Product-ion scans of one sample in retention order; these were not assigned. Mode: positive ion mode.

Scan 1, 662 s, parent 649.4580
M/Z	I
348.240	100
123.116	98
289.193	79
347.240	64
465.328	62
158.106	56
133.100	55
261.158	55
368.373	53
93.068	44
252.178	41
309.181	38
237.167	38
288.726	34
85.065	33
233.128	29
193.101	29
135.082	28

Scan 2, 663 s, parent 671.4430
M/Z	I
671.443	100
134.101	85
390.229	52
367.334	51
117.093	44
287.239	40
248.147	39
353.209	34
221.137	29
599.436	27
143.105	18
119.085	14
579.394	13
459.275	12
457.400	11
281.243	10
115.056	9
344.097	6

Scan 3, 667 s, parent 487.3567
M/Z	I
487.361	100
133.102	39
151.072	31
177.119	15
281.136	14
377.187	11

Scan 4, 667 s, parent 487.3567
M/Z	I
83.085	100
205.049	97
487.356	83
72.086	68
283.106	64
243.215	46
415.396	31
281.800	24
306.158	10
291.194	4

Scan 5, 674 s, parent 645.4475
M/Z	I
645.449	100
293.134	23
255.210	12
86.098	10
224.202	6
294.139	6
178.112	5
311.293	3
557.394	2
177.114	2

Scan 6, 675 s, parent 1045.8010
M/Z	I
1045.801	100
130.158	30
729.502	13
895.535	12
913.626	10
1012.670	7
1029.427	6
868.591	6
978.697	6
829.537	6
774.551	5
929.656	5
987.592	4
985.693	2

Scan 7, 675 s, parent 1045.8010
M/Z	I
1045.797	100
273.090	15
744.415	14
313.194	10
1011.664	10
163.073	9
549.429	9
159.081	7
685.437	6
961.605	6
73.029	4
685.463	3
645.385	3
610.389	3
912.481	3
741.427	3
346.240	3
424.253	3

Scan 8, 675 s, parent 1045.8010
M/Z	I
1045.802	100
150.101	39
81.069	39
184.074	36
95.049	30
204.149	29
677.492	24
224.113	23
712.405	20
217.082	18
277.212	16
169.096	16
618.452	15
309.281	13
723.508	12
492.361	12
118.026	12
543.346	11

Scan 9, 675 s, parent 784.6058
M/Z	I
697.537	100
698.536	57
57.071	29
156.111	23
784.603	20
624.403	20
502.347	18
699.544	18
377.222	15
537.539	13
614.385	11
512.350	9
767.515	9
377.277	9
376.293	8
728.554	8
346.199	7
397.341	7

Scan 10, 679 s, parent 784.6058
M/Z	I
784.603	100
698.539	18
321.249	17
221.136	14
697.528	11
193.156	10
450.303	10
396.334	9
711.581	8
495.440	7
415.269	6
149.130	6
770.601	5
310.281	5
768.557	5
726.455	4
603.455	3
752.548	2

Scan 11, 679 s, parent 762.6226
M/Z	I
762.622	100
687.316	10
166.063	9
236.142	9
175.146	8
184.069	7
479.255	6
498.375	6
747.486	6
145.104	4
480.372	2
522.435	2
554.370	2
393.310	2
340.301	1
498.949	1

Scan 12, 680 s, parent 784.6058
M/Z	I
784.608	100
697.539	14
185.076	13
698.551	11
211.148	10
578.401	10
592.361	7
607.564	6
532.387	5
668.439	5
197.077	5
710.563	5
710.507	5
712.575	4
573.409	3
711.573	3
599.313	3
504.362	3

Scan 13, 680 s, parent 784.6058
M/Z	I
698.542	100
697.538	91
109.101	41
145.098	33
784.595	32
411.355	32
82.037	30
83.084	28
504.366	28
59.073	26
509.159	24
346.284	24
444.343	23
699.555	21
710.568	18
393.192	18
768.513	18
362.226	16

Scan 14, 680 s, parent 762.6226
M/Z	I
762.622	100
236.146	8
57.069	7
525.472	5
480.374	4
505.094	4
409.349	3
411.298	3
702.549	2
606.412	2
494.379	1

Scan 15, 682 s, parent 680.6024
M/Z	I
89.060	100
139.108	27
183.120	27
73.045	19
81.072	17
95.048	17
175.132	15
71.087	12
154.062	11
137.058	6
73.063	4
139.132	2

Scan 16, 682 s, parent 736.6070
M/Z	I
184.072	100
236.148	89
499.380	55
736.615	53
57.032	47
345.199	47
501.398	45
500.393	34
657.416	34
265.256	33
482.384	29
162.115	27
480.368	27
221.156	24
225.185	22
327.199	22
215.122	20
691.420	18

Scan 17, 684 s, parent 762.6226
M/Z	I
762.621	100
498.386	10
171.114	10
59.049	9
500.399	8
227.198	6
235.147	5
364.319	4
410.355	4
599.484	4
311.257	3
285.176	3
135.115	3
295.167	2
519.438	2
184.075	2
377.317	2
519.353	2

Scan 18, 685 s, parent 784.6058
M/Z	I
784.604	100
697.534	20
698.536	15
157.099	11
755.518	5
697.746	2
711.565	2
531.311	2
710.930	2
629.431	1
650.361	1

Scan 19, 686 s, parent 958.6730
M/Z	I
607.398	100
608.402	59
643.471	49
285.218	34
910.625	29
609.402	25
377.194	23
635.436	20
909.619	19
265.193	19
286.225	19
958.664	19
173.129	18
143.117	18
644.470	17
553.332	17
267.210	16
757.609	15

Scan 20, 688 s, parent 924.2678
M/Z	I
371.101	100
429.088	74
445.120	69
372.104	54
355.068	43
281.051	40
446.119	40
356.070	30
430.088	29
297.080	26
431.083	21
447.119	19
373.093	15
924.266	12
223.059	12
519.145	11
207.033	11
295.103	11

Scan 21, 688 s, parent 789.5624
M/Z	I
789.565	100
771.552	12
547.470	7
559.381	6
772.543	5
745.527	3
522.353	3
690.221	2
562.418	2
446.761	2
787.945	2
427.358	1
493.375	1

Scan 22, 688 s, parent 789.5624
M/Z	I
347.219	100
789.564	82
771.546	78
772.561	67
348.225	36
95.085	35
239.179	27
153.125	24
756.588	22
447.334	22
472.325	22
91.053	21
669.967	17
712.535	17
522.293	16
194.157	16
494.390	15
440.357	14

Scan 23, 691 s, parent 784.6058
M/Z	I
784.604	100
697.534	23
698.535	16
97.101	13
123.115	12
255.170	11
563.502	10
179.145	9
521.416	7
753.556	6
710.563	6
726.592	5
539.490	4
379.330	4
698.801	4
623.508	3
441.283	3
416.253	2

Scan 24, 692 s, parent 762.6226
M/Z	I
762.623	100
498.375	11
59.073	8
537.354	7
500.390	7
236.148	7
283.261	6
548.472	6
732.577	6
481.286	4
499.374	3
721.429	3
57.033	3
481.362	3
482.370	3
535.502	2
391.303	2
745.492	2

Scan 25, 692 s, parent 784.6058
M/Z	I
784.605	100
698.539	17
697.533	13
233.154	9
309.273	9
138.134	7
755.525	6
282.245	5
81.070	5
445.286	5
491.371	4
444.347	4
321.830	3
433.327	3
338.164	3
505.427	3
393.310	3
727.542	3

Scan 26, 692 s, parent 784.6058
M/Z	I
697.532	100
698.538	88
710.562	34
699.540	29
377.228	22
109.100	21
395.318	20
433.310	13
501.320	13
784.606	12
486.324	11
417.300	9
277.142	9
147.114	9
305.253	8
503.375	8
711.494	8
205.197	7

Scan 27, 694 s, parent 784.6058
M/Z	I
697.536	100
698.539	94
417.296	31
699.543	20
126.066	17
377.230	14
434.305	14
314.169	14
784.596	13
147.043	12
711.574	11
116.050	10
403.174	10
469.362	9
649.320	8
113.058	8
228.128	8
396.316	7

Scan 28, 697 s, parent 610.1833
M/Z	I
355.069	100
356.069	51
221.084	33
357.066	30
281.050	20
73.046	18
147.064	9
222.083	9
282.049	8
610.181	8
415.035	7
266.997	6
489.052	6
416.035	5
371.103	4
148.066	3
95.083	3
415.255	3

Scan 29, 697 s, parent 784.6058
M/Z	I
784.608	100
697.535	21
698.544	16
149.094	13
487.371	9
184.073	6
735.566	5
758.322	5
685.454	4
391.231	3
685.483	2
585.199	2
698.857	2
710.571	2
532.419	1
595.482	1
736.548	1
682.480	1

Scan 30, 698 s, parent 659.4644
M/Z	I
293.135	100
659.462	21
294.138	11
543.385	10
439.204	9
641.301	5
88.046	5
251.175	4
623.451	4
69.069	4
213.163	3
109.100	3
197.082	3

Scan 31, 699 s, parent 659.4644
M/Z	I
293.135	100
294.139	27
111.116	10
659.459	9
69.071	9
109.102	6
147.119	4
265.104	4
97.099	4
89.059	4
137.057	3
495.085	3
495.261	3
489.411	3
251.180	3
393.322	3
269.250	3
574.380	2

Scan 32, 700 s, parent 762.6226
M/Z	I
762.625	100
500.402	7
324.228	6
498.382	5
123.115	5
280.233	5
727.513	5
547.503	4
499.375	4
480.368	3
490.356	2
255.216	2
503.305	2
410.321	1
408.336	1
495.369	1
241.095	1
455.374	1

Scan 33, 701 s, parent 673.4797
M/Z	I
293.133	100
81.070	16
673.479	13
295.138	12
161.095	12
306.286	11
283.261	10
187.106	10
294.135	9
297.279	8
113.093	6
309.130	5
421.195	5
293.107	5
181.105	3
57.069	2
310.166	2

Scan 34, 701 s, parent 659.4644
M/Z	I
659.465	100
293.137	25
459.276	16
619.567	15
281.247	14
525.423	12
283.237	11
269.248	8
329.220	6
607.388	5
125.132	3
460.295	2

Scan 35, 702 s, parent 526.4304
M/Z	I
89.058	100
58.029	72
151.095	65
115.052	58
241.192	26
97.100	26
161.042	19
58.064	2
151.140	2

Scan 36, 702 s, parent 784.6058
M/Z	I
784.606	100
649.321	10
698.540	7
71.085	6
697.533	5
416.246	3
184.072	3
459.312	2
436.411	2
314.273	2
686.452	2
463.344	2
422.261	1
395.318	1
623.587	1
687.467	1
681.457	1

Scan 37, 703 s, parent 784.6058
M/Z	I
113.059	100
57.033	90
711.567	39
85.030	36
87.042	36
247.207	33
393.299	33
114.062	25
627.431	24
126.089	24
201.091	24
406.326	24
360.180	23
284.268	19
687.458	19
143.125	18
103.051	16
345.205	16

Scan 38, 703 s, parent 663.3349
M/Z	I
663.337	100
495.262	71
69.069	57
543.382	51
95.085	44
327.082	38
245.078	31
311.291	25
441.265	19
440.204	14
551.322	12
496.269	9
645.498	8
383.141	5
645.550	4

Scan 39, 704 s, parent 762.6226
M/Z	I
762.620	100
498.374	10
408.338	7
85.027	6
366.213	6
499.387	5
197.117	4
492.303	4
339.283	4
365.250	4
549.426	3
511.313	3
576.407	3
715.539	3
288.815	3
133.084	3
419.201	2
321.260	2

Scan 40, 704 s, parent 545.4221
M/Z	I
545.422	100
57.071	27
283.202	17
137.131	15
195.120	11
71.087	11
113.130	8
55.016	4
514.437	4
477.406	2
219.146	2

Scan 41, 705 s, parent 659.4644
M/Z	I
659.465	100
293.135	37
129.069	7
294.138	7
101.061	5
581.488	4
87.042	4
255.211	3
217.194	2
192.122	2
130.158	2
543.436	2
607.388	1

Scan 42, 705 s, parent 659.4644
M/Z	I
293.135	100
294.139	21
69.070	17
659.462	13
295.145	6
83.084	6
180.185	5
293.194	4
269.193	4
247.089	4
233.150	4
121.100	4
184.073	3
495.269	2
389.241	2

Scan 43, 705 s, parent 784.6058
M/Z	I
784.604	100
697.534	15
60.055	13
769.519	9
491.371	8
284.263	7
698.536	6
285.223	6
146.978	4
359.258	4
326.238	4
397.341	4
424.329	4
710.563	4
536.440	3
699.554	3
755.511	3
711.564	2

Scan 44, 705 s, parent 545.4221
M/Z	I
545.419	100
312.198	18
427.086	15
133.084	14
283.171	8

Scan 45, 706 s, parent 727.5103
M/Z	I
727.512	100
127.073	10
218.159	9
361.237	8
641.475	5
391.293	5
376.303	5
143.118	4
157.103	4
393.310	4
91.052	4
342.137	4
546.454	3
377.322	2
711.563	2
455.319	2
643.473	1

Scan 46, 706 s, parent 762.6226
M/Z	I
762.623	100
236.148	28
323.218	10
498.375	9
575.505	8
601.460	4
393.298	4
383.299	4
508.455	3
700.432	3
732.649	2
701.542	1

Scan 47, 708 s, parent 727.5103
M/Z	I
727.513	100
641.473	87
642.468	27
145.094	23
267.207	23
475.345	15
69.069	15
95.049	11
502.397	10
643.472	10
328.177	9
363.253	8
713.555	8
57.071	7
644.491	6
557.442	6
149.131	6
665.378	4

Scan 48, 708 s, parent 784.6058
M/Z	I
784.606	100
225.168	13
697.537	12
698.541	10
193.155	10
491.333	10
419.302	8
427.298	8
623.492	8
719.297	6
407.473	6
710.572	6
712.592	5
468.376	5
605.459	5
297.183	1

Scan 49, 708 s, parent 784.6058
M/Z	I
697.535	100
698.541	52
184.073	39
395.318	32
303.226	25
297.256	23
284.263	22
515.367	21
391.369	21
699.538	20
711.568	20
55.055	19
417.291	13
239.089	12
462.294	11
219.139	10
195.119	10
205.084	9

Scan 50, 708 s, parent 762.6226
M/Z	I
762.623	100
537.383	7
282.279	7
599.496	7
566.439	6
285.242	5
523.255	5
371.224	4
500.393	4
60.081	4
605.471	3
255.234	3
107.047	3
499.247	3
745.534	3
391.300	3
393.236	3
731.624	2

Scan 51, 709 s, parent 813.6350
M/Z	I
498.359	100
183.171	89
153.125	87
374.232	87
513.386	79
303.195	70
286.256	70
219.208	64
778.611	64
763.604	45
143.083	44
238.149	44
813.630	44
239.124	42
363.304	40
321.210	38
265.146	32
164.153	31

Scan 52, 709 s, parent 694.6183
M/Z	I
694.615	100
327.202	82
328.206	56
133.084	37
481.375	20
177.112	19
310.190	13
367.330	12
255.206	11
425.321	7
239.144	7
495.395	7
357.099	6
329.203	5
89.059	5
339.327	4
535.374	4
309.188	4

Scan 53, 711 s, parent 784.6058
M/Z	I
784.604	100
434.226	14
697.532	13
711.564	12
221.151	9
363.301	8
611.487	6
527.305	6
421.305	6
491.371	5
377.317	5
421.399	5
770.535	4
391.335	4
302.224	3
701.525	3
585.468	2
565.483	1

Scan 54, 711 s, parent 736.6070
M/Z	I
736.604	100
74.096	74
97.099	74
499.380	71
184.072	55
355.192	55
466.430	37
197.227	36
133.088	27
279.119	26
285.235	22
567.441	21
440.350	15

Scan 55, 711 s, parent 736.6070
M/Z	I
89.059	100
498.378	53
133.084	52
246.158	35
91.075	32
236.155	27
160.118	24
184.075	22
165.089	21
189.162	17
502.409	17
500.382	16
736.610	16
295.240	14
345.211	12
87.041	12
691.326	11
438.395	10

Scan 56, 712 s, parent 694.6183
M/Z	I
327.201	100
694.615	97
133.085	46
283.261	37
328.206	36
89.058	26
179.120	19
375.307	15
481.372	13
679.470	12
177.113	11
427.260	10
309.188	8
249.163	8
495.384	7
239.151	6
509.402	6
369.159	6

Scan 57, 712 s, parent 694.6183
M/Z	I
89.060	100
133.085	42
90.063	13
221.135	12
574.398	10
67.053	10
109.099	10
57.071	10
157.098	8
198.138	6
134.089	6
328.199	5
284.265	5
71.084	5
553.332	4
365.055	4
283.170	3
415.293	2

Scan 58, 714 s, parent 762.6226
M/Z	I
762.623	100
498.378	97
236.146	46
58.064	23
145.099	23
60.080	22
201.161	22
135.116	18
100.110	16
533.349	13
480.367	13
501.397	12
436.378	12
675.540	11
482.385	10
444.333	9
167.065	9
481.370	9

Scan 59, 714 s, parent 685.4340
M/Z	I
685.430	100
327.130	21
163.110	20
503.297	18
241.252	12
307.260	11
670.606	10
489.378	9
671.488	8
523.359	5
451.421	5
651.551	5
369.298	4
306.967	3
229.155	3

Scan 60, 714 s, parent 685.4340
M/Z	I
685.430	100
55.054	24
325.316	23
263.159	19
518.310	16
309.274	15
365.322	10
557.162	8
601.476	7
319.225	5
485.388	4

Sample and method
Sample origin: Tunicata
MS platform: 6545 Q-TOF LC/MS
Preparation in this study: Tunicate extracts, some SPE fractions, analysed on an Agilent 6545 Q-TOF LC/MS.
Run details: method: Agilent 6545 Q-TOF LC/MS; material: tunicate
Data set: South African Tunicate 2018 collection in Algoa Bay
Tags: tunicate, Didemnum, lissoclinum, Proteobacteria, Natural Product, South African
